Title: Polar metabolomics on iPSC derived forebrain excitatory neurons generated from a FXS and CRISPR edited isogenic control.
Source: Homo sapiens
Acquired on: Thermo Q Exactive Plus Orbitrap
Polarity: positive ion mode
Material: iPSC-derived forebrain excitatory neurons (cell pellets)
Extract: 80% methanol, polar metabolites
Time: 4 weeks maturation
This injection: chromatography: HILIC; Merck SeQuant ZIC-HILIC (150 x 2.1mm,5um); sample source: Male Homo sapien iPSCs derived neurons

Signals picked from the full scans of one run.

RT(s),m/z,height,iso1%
136,223.118,9.4e4,-
136,300.290,8.9e4,-
136,760.461,8.7e4,-
138,159.117,3.0e5,-
138,608.385,2.4e5,-
138,234.149,2.3e5,-
138,352.233,1.8e5,-
138,146.118,1.7e5,-
138,672.408,1.7e5,-
138,180.102,1.6e5,-
138,738.447,1.6e5,82
138,291.120,1.6e5,-
138,87.045,1.1e5,-
138,371.326,1.0e5,-
139,204.138,3.1e5,-
139,230.248,1.9e5,-
139,468.309,1.4e5,-
141,287.081,1.6e5,-
141,211.180,1.2e5,-
141,121.086,1.2e5,-
141,562.344,1.1e5,-
141,145.101,1.0e5,-
142,275.146,5.0e5,-
142,130.086,4.9e5,-
142,174.113,4.5e5,-
142,254.196,4.3e5,-
142,198.185,2.4e5,-
142,180.175,2.3e5,-
142,208.170,1.6e5,-
142,266.173,1.2e5,-
142,191.139,8.8e4,-
142,663.453,7.4e4,-
144,156.138,1.3e5,-
144,371.227,1.2e5,-
144,243.122,9.9e4,-
144,240.232,8.7e4,-
145,216.196,4.8e5,-
145,182.058,3.6e5,-
145,434.181,2.6e5,-
145,190.032,2.4e5,-
